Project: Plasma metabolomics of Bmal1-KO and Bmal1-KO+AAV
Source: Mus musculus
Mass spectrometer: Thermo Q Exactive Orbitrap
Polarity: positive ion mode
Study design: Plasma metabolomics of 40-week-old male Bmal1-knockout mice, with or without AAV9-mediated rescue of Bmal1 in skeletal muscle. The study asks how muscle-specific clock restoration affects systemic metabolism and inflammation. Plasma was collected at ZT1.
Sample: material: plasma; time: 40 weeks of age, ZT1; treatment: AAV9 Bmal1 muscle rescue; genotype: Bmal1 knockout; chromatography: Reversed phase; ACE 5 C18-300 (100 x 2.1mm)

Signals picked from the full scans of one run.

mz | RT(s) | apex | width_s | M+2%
190.085 | 696 | 6.9e5 | 3 | -
144.563 | 696 | 4.6e5 | 4 | -
192.065 | 696 | 4.0e5 | 3 | -
143.547 | 696 | 3.5e5 | 4 | -
253.142 | 696 | 3.1e5 | 3 | -
145.530 | 696 | 1.5e5 | 4 | -
157.553 | 696 | 1.2e5 | 3 | -
107.049 | 696 | 4.1e5 | 3 | -
144.081 | 696 | 3.1e5 | 3 | -
636.225 | 696 | 3.0e5 | 2 | -
181.121 | 696 | 2.3e5 | 4 | -
84.064 | 696 | 1.8e5 | 6 | -
343.104 | 697 | 7.8e5 | 3 | -
592.260 | 697 | 3.4e5 | 2 | -
132.038 | 697 | 2.5e5 | 4 | -
349.111 | 697 | 1.5e5 | 3 | -
632.275 | 697 | 1.3e5 | 2 | -
923.337 | 697 | 1.0e5 | 1 | -
118.065 | 697 | 7.5e5 | 3 | -
653.253 | 697 | 3.1e5 | 2 | -
271.068 | 697 | 2.5e5 | 2 | -
304.140 | 697 | 1.3e5 | 2 | -
187.086 | 697 | 4.8e5 | 3 | -
132.081 | 697 | 3.2e5 | 3 | -
203.081 | 697 | 1.9e5 | 3 | -
117.057 | 697 | 1.4e5 | 2 | -
170.059 | 697 | 1.1e5 | 3 | -
631.271 | 697 | 3.6e5 | 2 | -
279.093 | 697 | 7.8e5 | 3 | -
147.068 | 697 | 1.4e5 | 3 | -
350.206 | 698 | 3.2e5 | 3 | -
164.534 | 698 | 1.6e5 | 3 | -
79.018 | 698 | 1.2e5 | 17 | -
115.112 | 699 | 1.4e5 | 9 | -
81.521 | 699 | 3.2e5 | 1 | -
227.163 | 699 | 3.1e5 | 4 | -
119.090 | 700 | 1.7e5 | 91 | -
172.169 | 700 | 1.6e5 | 3 | -
245.174 | 700 | 3.8e5 | 3 | -
195.138 | 701 | 1.5e5 | 6 | -
251.127 | 701 | 1.4e5 | 3 | -
185.153 | 702 | 5.1e5 | 5 | -
167.143 | 702 | 2.7e5 | 4 | -
207.135 | 702 | 1.9e5 | 3 | -
151.075 | 703 | 3.7e5 | 4 | -
111.020 | 705 | 6.8e5 | 221 | -
81.521 | 705 | 3.2e5 | 9 | -
81.070 | 708 | 2.4e5 | 4 | -
295.225 | 708 | 2.0e5 | 4 | -
183.138 | 708 | 1.9e5 | 8 | -
137.132 | 708 | 7.3e5 | 3 | -
257.174 | 708 | 1.2e5 | 3 | -
73.065 | 709 | 3.1e5 | 2 | -
145.122 | 709 | 5.6e5 | 3 | -
289.236 | 709 | 5.7e5 | 3 | -
331.247 | 709 | 5.4e5 | 4 | 3
353.229 | 709 | 1.7e5 | 4 | -
313.236 | 709 | 1.6e5 | 4 | -
169.122 | 710 | 3.4e5 | 6 | -
272.185 | 710 | 1.2e5 | 3 | -
300.198 | 710 | 5.2e5 | 3 | 4
255.158 | 710 | 2.8e5 | 3 | -
213.148 | 711 | 1.3e5 | 7 | -
365.265 | 711 | 1.2e5 | 3 | -
473.325 | 711 | 1.0e5 | 3 | -
225.148 | 711 | 1.6e5 | 3 | -
99.531 | 712 | 9.5e5 | 98 | -
560.333 | 713 | 5.4e5 | 3 | 7
104.107 | 713 | 6.7e5 | 3 | -
584.333 | 714 | 3.0e5 | 3 | 7
81.521 | 714 | 2.9e5 | 1 | -
81.521 | 716 | 3.6e5 | 4 | -
254.174 | 716 | 2.0e5 | 4 | -
237.148 | 718 | 1.8e5 | 3 | -
245.116 | 718 | 2.2e5 | 3 | -
304.175 | 719 | 2.0e5 | 3 | -
113.060 | 719 | 1.9e5 | 5 | -
331.226 | 719 | 1.4e5 | 3 | -
309.130 | 719 | 1.1e5 | 3 | -
471.346 | 720 | 1.2e5 | 3 | -
81.521 | 721 | 3.4e5 | 3 | -
199.169 | 722 | 6.7e5 | 4 | -
95.044 | 722 | 1.8e5 | 90 | -
100.011 | 722 | 1.2e5 | 92 | -
81.521 | 723 | 3.8e5 | 2 | -
214.089 | 724 | 3.1e5 | 3 | -
365.265 | 724 | 1.4e5 | 3 | -
325.273 | 724 | 1.3e5 | 3 | -
121.101 | 725 | 1.8e5 | 7 | -
167.106 | 725 | 1.5e5 | 14 | -
367.331 | 726 | 5.1e5 | 3 | -
94.546 | 727 | 1.5e5 | 90 | -
389.313 | 727 | 1.1e5 | 3 | -
111.020 | 728 | 7.0e5 | 56 | -
296.255 | 728 | 5.9e5 | 3 | -
229.179 | 729 | 2.7e5 | 3 | -
241.179 | 729 | 1.7e5 | 4 | -
259.190 | 729 | 3.9e5 | 3 | -
211.132 | 729 | 1.1e5 | 4 | -
111.519 | 730 | 2.9e5 | 98 | -
167.012 | 730 | 5.2e5 | 85 | -
122.547 | 730 | 5.1e5 | 11 | -
81.521 | 730 | 3.9e5 | 5 | -
102.536 | 730 | 3.3e5 | 64 | -
169.158 | 730 | 6.4e5 | 3 | -
172.169 | 731 | 1.3e5 | 3 | -
253.143 | 733 | 1.8e5 | 3 | -
526.292 | 734 | 1.5e5 | 4 | -
290.268 | 736 | 5.4e5 | 3 | -
209.189 | 736 | 1.2e5 | 6 | -
277.179 | 736 | 1.9e5 | 3 | -
156.042 | 736 | 3.8e5 | 77 | -
81.521 | 736 | 3.0e5 | 3 | -
181.085 | 737 | 2.2e5 | 3 | -
219.137 | 737 | 2.0e5 | 3 | -
167.143 | 738 | 2.2e5 | 5 | -
81.521 | 739 | 3.4e5 | 5 | -
223.169 | 740 | 1.5e5 | 4 | -
311.184 | 740 | 5.5e5 | 3 | -
293.208 | 740 | 1.6e5 | 3 | -
253.215 | 740 | 1.3e5 | 3 | -
281.137 | 740 | 1.2e5 | 3 | -
302.214 | 741 | 2.2e5 | 3 | -
227.200 | 741 | 1.6e5 | 3 | -
209.153 | 742 | 2.2e5 | 6 | -
135.117 | 742 | 1.7e5 | 5 | -
153.127 | 742 | 1.0e6 | 4 | -
315.252 | 745 | 3.0e5 | 3 | -
297.242 | 745 | 2.7e5 | 3 | -
337.234 | 745 | 1.9e5 | 3 | -
279.231 | 745 | 2.3e5 | 3 | -
337.272 | 748 | 1.7e5 | 3 | -
272.258 | 749 | 2.5e5 | 3 | -
181.158 | 750 | 1.4e5 | 5 | -
323.257 | 751 | 1.5e5 | 3 | -
363.250 | 751 | 1.1e5 | 3 | -
603.291 | 751 | 1.1e5 | 3 | -
621.302 | 751 | 1.9e5 | 3 | -
250.999 | 751 | 1.4e5 | 3 | -
361.272 | 751 | 3.8e5 | 3 | -
327.007 | 751 | 7.4e5 | 3 | 97
331.001 | 751 | 2.4e5 | 3 | 10
129.127 | 752 | 2.8e5 | 4 | -
81.521 | 752 | 2.7e5 | 2 | -
357.278 | 752 | 1.4e5 | 3 | -
468.307 | 753 | 2.1e5 | 3 | -
380.255 | 753 | 5.2e5 | 3 | 3
476.276 | 754 | 1.6e5 | 3 | -
231.231 | 754 | 1.3e5 | 3 | -
177.054 | 755 | 8.8e5 | 3 | -
223.096 | 755 | 4.5e5 | 3 | -
149.023 | 755 | 3.6e5 | 5 | -
245.078 | 755 | 2.2e5 | 3 | -
354.284 | 755 | 1.0e6 | 3 | 3
81.521 | 756 | 3.0e5 | 4 | -
273.205 | 757 | 1.9e5 | 3 | -
191.143 | 757 | 1.2e5 | 3 | -
81.521 | 758 | 2.8e5 | 1 | -
579.291 | 758 | 2.1e5 | 3 | 6
597.302 | 758 | 1.1e5 | 3 | -
288.252 | 759 | 1.4e5 | 3 | -
310.234 | 759 | 1.1e5 | 3 | -
603.291 | 759 | 5.3e5 | 3 | 6
621.302 | 759 | 2.3e5 | 3 | 8
407.300 | 761 | 1.3e5 | 3 | -
398.240 | 761 | 8.9e5 | 3 | 4
421.316 | 761 | 6.0e5 | 3 | 4
243.195 | 761 | 2.0e5 | 3 | -
211.169 | 762 | 1.4e5 | 8 | -
542.323 | 762 | 2.8e5 | 3 | -
476.276 | 762 | 5.0e5 | 3 | -
213.184 | 762 | 4.3e5 | 4 | -
490.289 | 763 | 2.3e5 | 3 | -
81.521 | 764 | 2.5e5 | 3 | -
209.153 | 764 | 2.1e5 | 4 | -
500.276 | 764 | 1.5e5 | 3 | -
193.122 | 764 | 1.2e5 | 4 | -
111.117 | 765 | 2.7e5 | 5 | -
257.114 | 766 | 1.7e5 | 6 | -
494.323 | 768 | 7.9e5 | 4 | -
256.263 | 768 | 2.1e5 | 4 | -
516.305 | 768 | 1.2e5 | 3 | -
540.305 | 768 | 4.1e5 | 3 | -
278.638 | 768 | 1.2e5 | 3 | -
564.305 | 769 | 2.3e5 | 3 | -
452.276 | 770 | 1.7e5 | 3 | -
195.137 | 771 | 1.8e5 | 3 | -
512.334 | 772 | 4.7e5 | 3 | 5
81.521 | 773 | 2.7e5 | 10 | -
415.210 | 774 | 3.2e5 | 3 | 5
437.192 | 774 | 2.4e5 | 3 | -
432.237 | 774 | 2.4e5 | 3 | -
453.166 | 774 | 1.7e5 | 3 | 10
214.252 | 774 | 2.4e5 | 5 | -
213.184 | 776 | 4.1e5 | 6 | -
197.153 | 776 | 5.5e5 | 4 | -
105.110 | 777 | 1.1e5 | 6 | -
266.638 | 778 | 2.5e5 | 4 | -
532.279 | 778 | 1.3e5 | 3 | 17
566.323 | 778 | 2.0e5 | 3 | -
193.122 | 778 | 1.3e5 | 3 | -
441.335 | 779 | 1.1e5 | 3 | -
183.174 | 779 | 3.9e5 | 4 | -
230.247 | 779 | 3.4e5 | 3 | -
227.200 | 781 | 3.7e5 | 3 | -
500.274 | 781 | 1.6e5 | 3 | -
258.623 | 781 | 1.1e5 | 3 | -
338.290 | 781 | 1.7e5 | 3 | -
83.086 | 781 | 1.1e5 | 4 | -
321.262 | 781 | 1.1e5 | 3 | -
125.071 | 781 | 1.2e5 | 90 | -
249.109 | 782 | 3.7e5 | 3 | -
227.127 | 782 | 9.9e5 | 3 | -
524.274 | 782 | 1.8e5 | 3 | -
244.154 | 782 | 1.6e5 | 3 | -
270.623 | 782 | 1.3e5 | 3 | -
828.549 | 782 | 1.3e5 | 12 | -
251.163 | 782 | 1.3e5 | 3 | -
482.323 | 783 | 1.3e5 | 3 | -
548.273 | 783 | 2.2e5 | 3 | -
294.263 | 783 | 1.9e5 | 3 | -
282.623 | 783 | 1.6e5 | 3 | -
277.237 | 783 | 2.5e5 | 3 | -
287.221 | 785 | 1.4e5 | 3 | -
265.179 | 785 | 1.1e5 | 3 | -
299.257 | 786 | 1.3e5 | 3 | -
166.098 | 786 | 1.2e5 | 3 | -
255.193 | 786 | 1.3e5 | 3 | -
167.143 | 786 | 3.6e5 | 4 | -
233.210 | 786 | 2.6e5 | 2 | -
558.294 | 787 | 2.7e5 | 6 | -
185.153 | 787 | 7.8e5 | 5 | -
111.541 | 787 | 1.1e5 | 10 | -
271.657 | 788 | 3.7e5 | 3 | -
288.633 | 788 | 1.2e5 | 3 | -
184.073 | 788 | 6.8e5 | 4 | -
287.632 | 788 | 2.0e5 | 3 | -
184.063 | 788 | 1.3e5 | 3 | -
502.327 | 788 | 1.2e5 | 1 | -
539.311 | 788 | 1.1e5 | 2 | -
291.646 | 788 | 3.3e5 | 3 | -
283.658 | 788 | 1.3e5 | 3 | -
566.320 | 788 | 7.7e5 | 5 | -
303.646 | 789 | 2.3e5 | 3 | -
84.064 | 790 | 2.4e5 | 1 | -
997.623 | 790 | 1.4e5 | 2 | 19
258.623 | 790 | 2.2e5 | 3 | -
282.623 | 790 | 2.4e5 | 3 | -
548.273 | 790 | 2.2e5 | 3 | -
250.118 | 790 | 9.2e5 | 3 | -
500.273 | 790 | 3.2e5 | 3 | -
270.623 | 790 | 2.5e5 | 3 | -
524.274 | 790 | 2.4e5 | 3 | -
259.190 | 791 | 3.7e5 | 3 | -
828.549 | 791 | 1.5e5 | 4 | -
140.068 | 793 | 6.2e5 | 3 | -
156.042 | 793 | 1.2e5 | 3 | -
81.521 | 793 | 2.1e5 | 7 | -
257.210 | 793 | 1.1e5 | 3 | -
179.106 | 794 | 1.9e5 | 3 | -
131.533 | 794 | 1.1e5 | 2 | -
606.294 | 794 | 2.1e5 | 2 | 10
303.646 | 795 | 7.2e5 | 2 | -
209.153 | 795 | 2.0e5 | 3 | -
295.657 | 795 | 2.0e5 | 2 | -
311.632 | 795 | 1.3e5 | 2 | -
528.307 | 795 | 1.7e5 | 2 | -
291.646 | 795 | 8.7e5 | 3 | -
283.657 | 795 | 2.1e5 | 4 | -
563.312 | 795 | 1.2e5 | 3 | -
84.064 | 796 | 2.3e5 | 6 | -
299.632 | 796 | 1.8e5 | 4 | -
284.159 | 796 | 1.1e5 | 3 | -
547.347 | 796 | 4.7e5 | 3 | -
551.312 | 797 | 2.7e5 | 3 | -
531.321 | 797 | 1.6e5 | 4 | -
239.127 | 797 | 1.5e5 | 4 | -
271.657 | 797 | 6.1e5 | 5 | -
287.632 | 797 | 5.6e5 | 4 | -
184.073 | 797 | 2.1e5 | 4 | -
289.132 | 797 | 1.9e5 | 4 | -
81.521 | 797 | 1.5e5 | 1 | -
559.299 | 797 | 1.3e5 | 7 | -
288.633 | 797 | 3.0e5 | 4 | -
287.129 | 797 | 1.7e5 | 4 | -
272.657 | 797 | 1.5e5 | 4 | -
289.631 | 797 | 1.4e5 | 4 | -
288.651 | 797 | 1.2e5 | 3 | -
502.331 | 798 | 2.5e5 | 1 | -
547.299 | 798 | 1.5e5 | 3 | -
531.826 | 798 | 1.1e5 | 3 | -
539.310 | 798 | 3.5e5 | 4 | -
272.159 | 798 | 2.9e5 | 4 | -
280.148 | 798 | 8.0e5 | 5 | -
81.521 | 798 | 1.6e5 | 1 | -
431.315 | 799 | 1.2e5 | 3 | -
269.258 | 800 | 4.0e5 | 5 | -
81.521 | 800 | 2.0e5 | 5 | -
558.294 | 801 | 3.1e5 | 7 | -
197.153 | 801 | 2.5e5 | 8 | -
122.547 | 801 | 4.0e5 | 5 | -
253.179 | 802 | 2.3e5 | 5 | -
504.307 | 802 | 1.2e5 | 4 | -
99.531 | 802 | 7.8e5 | 24 | -
84.081 | 802 | 1.8e5 | 198 | -
121.065 | 802 | 1.0e5 | 122 | -
570.353 | 802 | 4.1e5 | 3 | 7
454.292 | 803 | 4.7e5 | 3 | 5
528.307 | 803 | 2.0e5 | 3 | -
258.278 | 804 | 1.8e5 | 3 | -
370.294 | 804 | 1.8e5 | 3 | -
255.231 | 804 | 1.1e5 | 4 | -
125.986 | 805 | 1.9e5 | 24 | -
125.071 | 805 | 1.3e5 | 23 | -
259.190 | 805 | 5.0e5 | 3 | -
129.055 | 805 | 3.5e5 | 3 | -
147.065 | 805 | 2.9e5 | 3 | -
281.172 | 805 | 1.4e5 | 3 | -
193.122 | 805 | 1.1e5 | 4 | -
111.044 | 806 | 1.7e5 | 3 | -
508.339 | 806 | 4.5e5 | 4 | 6
267.171 | 806 | 4.3e5 | 3 | 5
211.109 | 806 | 1.4e5 | 3 | -
269.258 | 807 | 4.6e5 | 4 | -
156.042 | 808 | 1.4e5 | 10 | -
111.020 | 808 | 7.2e5 | 20 | -
140.068 | 808 | 6.9e5 | 11 | -
102.536 | 808 | 1.7e5 | 15 | -
95.044 | 808 | 1.5e5 | 25 | -
81.521 | 809 | 2.1e5 | 7 | -
506.359 | 809 | 1.1e5 | 4 | -
124.087 | 809 | 5.1e5 | 115 | -
88.076 | 809 | 1.1e5 | 24 | -
592.336 | 810 | 2.2e5 | 3 | 9
528.307 | 810 | 1.8e5 | 3 | -
151.035 | 810 | 1.4e5 | 23 | -
167.012 | 810 | 2.8e5 | 23 | -
504.307 | 810 | 2.5e5 | 4 | -
227.200 | 811 | 2.5e5 | 21 | -
200.200 | 811 | 1.3e5 | 5 | -
149.059 | 813 | 2.0e5 | 4 | -
586.308 | 813 | 1.2e5 | 5 | -
184.073 | 813 | 4.3e5 | 4 | -
267.646 | 813 | 2.4e5 | 3 | -
991.670 | 813 | 2.9e5 | 2 | -
534.294 | 813 | 2.7e5 | 5 | 15
288.159 | 814 | 3.6e5 | 4 | -
280.171 | 814 | 1.9e5 | 4 | -
296.145 | 814 | 1.4e5 | 4 | -
81.521 | 814 | 1.6e5 | 1 | -
476.274 | 815 | 1.8e5 | 3 | -
301.215 | 815 | 1.2e5 | 3 | -
94.546 | 816 | 1.1e5 | 25 | -
480.307 | 816 | 5.1e5 | 3 | 5
247.226 | 817 | 1.3e5 | 3 | -
570.353 | 817 | 5.2e5 | 3 | 7
528.307 | 817 | 3.7e5 | 3 | 8
81.521 | 818 | 2.0e5 | 4 | -
109.522 | 818 | 1.3e5 | 25 | -
584.310 | 818 | 1.2e5 | 4 | -
255.231 | 818 | 1.2e5 | 3 | -
292.654 | 818 | 2.3e5 | 4 | -
780.549 | 818 | 1.4e5 | 21 | -
829.553 | 818 | 1.2e5 | 21 | -
211.169 | 819 | 2.3e5 | 5 | -
119.089 | 819 | 1.7e5 | 23 | -
352.305 | 819 | 1.3e5 | 3 | -
279.231 | 819 | 4.4e5 | 3 | -
81.521 | 820 | 2.0e5 | 3 | -
149.023 | 820 | 4.3e5 | 4 | -
279.158 | 820 | 3.3e5 | 3 | -
167.033 | 820 | 2.4e5 | 3 | -
89.507 | 821 | 1.1e5 | 10 | -
828.549 | 821 | 2.4e5 | 21 | -
182.985 | 821 | 1.5e5 | 23 | -
149.059 | 822 | 2.2e5 | 3 | -
534.295 | 822 | 3.1e5 | 11 | 10
586.308 | 822 | 1.1e5 | 1 | -
308.279 | 822 | 1.1e5 | 3 | -
197.189 | 822 | 1.8e5 | 4 | -
81.521 | 822 | 1.8e5 | 3 | -
478.330 | 823 | 2.0e5 | 1 | -
288.159 | 824 | 6.7e5 | 6 | -
515.310 | 824 | 5.5e5 | 4 | -
289.176 | 824 | 5.4e5 | 5 | -
181.158 | 824 | 4.3e5 | 4 | -
296.647 | 824 | 2.3e5 | 5 | -
507.321 | 824 | 2.4e5 | 4 | -
479.333 | 824 | 1.3e5 | 5 | -
267.646 | 824 | 6.3e5 | 5 | -
297.165 | 824 | 3.2e5 | 4 | -
523.298 | 824 | 2.2e5 | 4 | -
296.145 | 824 | 6.1e5 | 5 | -
184.073 | 824 | 3.1e5 | 4 | -
515.814 | 824 | 2.7e5 | 4 | -
200.172 | 824 | 1.5e5 | 6 | -
306.150 | 824 | 1.4e5 | 4 | -
399.249 | 824 | 9.2e5 | 3 | 4
300.683 | 824 | 1.6e5 | 5 | -
280.171 | 824 | 1.5e5 | 3 | -
